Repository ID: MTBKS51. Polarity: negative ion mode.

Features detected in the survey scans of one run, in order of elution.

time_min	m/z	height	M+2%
12.49	705.471	1.1e1	-
12.49	169.884	6.1e0	-
12.50	172.866	1.2e1	-
12.51	183.020	1.0e1	-
12.51	184.876	6.1e0	-
12.52	217.866	8.7e0	-
12.52	144.928	3.7e1	-
12.52	187.978	9.5e0	-
12.52	103.925	9.1e0	-
12.53	136.897	1.1e1	-
12.56	312.186	1.0e1	-
12.57	172.872	1.7e1	-
12.57	837.476	1.2e1	-
12.58	118.932	1.5e1	-
12.58	174.866	1.3e1	-
12.58	178.986	1.2e1	-
12.60	445.244	3.9e1	-
12.62	103.918	1.1e1	-
12.62	742.487	1.0e1	-
12.62	169.879	7.2e0	-
12.63	300.791	7.1e0	-
12.63	290.807	6.1e0	-
12.64	190.927	8.1e0	-
12.65	125.930	3.1e1	-
12.65	134.990	1.2e1	-
12.65	312.176	9.1e0	-
12.66	486.288	1.9e1	-
12.66	197.859	7.1e0	-
12.67	199.856	2.2e1	-
12.67	127.939	8.1e0	-
12.68	145.933	1.6e1	-
12.68	103.922	9.1e0	-
12.68	216.850	1.0e1	-
12.69	118.929	1.5e1	-
12.70	311.173	4.9e1	-
12.72	123.904	7.1e0	-
12.75	137.013	2.3e1	-
12.75	134.895	1.7e1	-
12.75	742.490	1.0e1	-
12.76	325.189	7.1e0	-
12.77	125.933	4.5e1	-
12.78	101.935	1.8e1	-
12.78	451.337	9.1e0	-
12.79	114.938	2.5e1	-
12.79	162.991	1.3e1	-
12.79	311.173	5.1e1	-
12.79	118.933	1.8e1	-
12.79	127.932	8.6e0	-
12.80	112.987	9.1e0	-
12.81	136.898	6.1e0	-
12.81	713.178	6.1e0	-
12.82	944.498	8.1e0	-
12.83	183.015	1.3e1	-
12.83	168.996	7.1e0	-
12.84	103.923	1.2e1	-
12.85	206.976	1.4e1	-
12.85	189.859	1.3e1	-
12.85	200.863	1.5e1	-
12.85	113.932	1.4e1	-
12.86	144.926	3.9e1	-
12.86	102.953	2.0e1	-
12.86	272.801	1.2e1	-
12.87	741.469	1.9e1	-
12.87	187.854	9.1e0	-
12.88	125.935	3.3e1	-
12.89	481.275	1.4e1	-
12.89	136.894	8.4e0	-
12.89	771.411	6.1e0	-
12.90	118.935	1.4e1	-
12.92	114.939	2.7e1	-
12.92	104.933	7.1e0	-
12.93	173.872	1.1e1	-
12.94	309.177	1.6e1	-
12.94	183.018	1.5e1	-
12.94	162.987	1.5e1	-
12.95	445.248	1.9e1	-
12.96	199.854	3.3e1	-
12.96	518.971	1.6e1	-
12.96	178.980	1.2e1	-
12.96	742.484	1.2e1	-
12.96	104.933	7.1e0	-
12.97	145.931	1.5e1	-
12.97	112.986	1.2e1	-
12.99	311.173	4.7e1	-
12.99	837.477	1.9e1	-
13.00	753.408	2.8e1	-
13.01	641.400	5.2e0	-
13.01	401.816	7.2e0	-
13.02	486.288	3.1e1	-
13.02	123.904	7.1e0	-
13.03	741.485	2.3e1	-
13.03	174.871	1.5e1	-
13.03	457.800	7.1e0	-
13.04	117.931	4.4e1	-
13.04	114.938	2.1e1	-
13.04	175.882	6.1e0	-
13.05	102.948	2.6e1	-
13.06	137.011	2.8e1	-
13.06	118.929	1.5e1	-
13.07	125.931	3.4e1	-
13.07	134.899	2.2e1	-
13.07	172.866	1.7e1	-
13.07	476.193	6.1e0	-
13.08	162.988	1.1e1	-
13.09	311.173	3.7e1	-
13.09	112.990	1.3e1	-
13.10	168.990	5.8e0	-
13.11	742.484	1.0e1	-
13.12	216.864	1.3e1	-
13.12	705.435	1.0e1	-
13.12	481.254	1.2e1	-
13.12	274.794	8.1e0	-
13.13	309.184	1.2e1	-
13.13	172.873	1.1e1	-
13.14	837.467	2.5e1	-
13.14	742.474	1.3e1	-
13.15	705.466	1.3e1	-
13.15	465.337	9.1e0	-
13.16	486.296	2.6e1	-
13.17	172.869	1.4e1	-
13.17	206.978	1.4e1	-
13.17	162.985	1.2e1	-
13.17	190.924	7.8e0	-
13.18	101.935	1.9e1	-
13.18	199.854	2.4e1	-
13.18	297.248	5.1e0	-
13.19	183.021	1.0e1	-
13.21	451.336	1.1e1	-
13.22	201.859	6.1e0	-
13.23	118.933	1.8e1	-
13.23	134.904	1.4e1	-
13.23	136.896	1.1e1	-
13.24	486.291	3.4e1	-
13.24	309.181	1.2e1	-
13.25	199.860	2.5e1	-
13.25	685.494	1.1e1	-
13.25	176.863	1.1e1	-
13.25	113.929	1.1e1	-
13.26	101.937	2.0e1	-
13.26	134.897	1.7e1	-
13.26	299.269	1.0e1	-
13.26	197.860	9.7e0	-
13.26	169.886	5.3e0	-
13.27	137.009	2.3e1	-
13.27	146.941	9.1e0	-
13.28	114.939	1.8e1	-
13.28	125.932	3.7e1	-
13.30	102.954	1.6e1	-
13.30	325.190	1.2e1	-
13.31	199.856	3.0e1	-
13.31	174.869	2.5e1	-
13.31	126.941	9.1e0	-
13.31	134.988	7.1e0	-
13.32	429.804	5.3e0	-
13.33	206.977	1.2e1	-
13.33	127.935	1.0e1	-
13.34	103.923	7.1e0	-
13.34	451.330	1.0e1	-
13.34	187.855	7.1e0	-
13.36	274.804	6.1e0	-
13.37	118.932	1.6e1	-
13.39	837.489	3.2e1	-
13.39	199.855	2.4e1	-
13.39	101.938	1.4e1	-
13.40	145.933	9.1e0	-
13.40	270.868	8.0e0	-
13.42	753.442	1.1e1	-
13.43	112.989	1.6e1	-
13.43	113.932	1.4e1	-
13.45	127.939	9.4e0	-
13.48	713.202	9.1e0	-
13.49	741.481	4.6e1	-
13.49	199.860	2.9e1	-
13.49	118.930	1.4e1	-
13.49	126.940	6.1e0	-
13.50	486.291	2.8e1	-
13.50	325.187	9.6e0	-
13.51	198.875	6.9e0	-
13.52	837.473	2.2e1	-
13.52	134.901	2.0e1	-
13.53	200.863	1.8e1	-
13.53	685.488	8.1e0	-
13.53	217.862	7.1e0	-
13.54	172.873	1.6e1	-
13.54	101.947	1.0e1	-
13.54	206.978	9.1e0	-
13.56	176.859	1.0e1	-
13.57	114.939	2.6e1	-
13.57	183.862	6.7e0	-
13.58	136.898	9.7e0	-
13.59	199.856	3.1e1	-
13.59	129.941	7.1e0	-
13.61	117.931	4.6e1	-
13.61	142.935	6.1e0	-
13.62	144.928	3.9e1	-
13.62	101.937	1.8e1	-
13.62	638.281	5.8e0	-
13.63	837.489	3.0e1	-
13.63	742.487	2.4e1	-
13.64	112.991	1.3e1	-
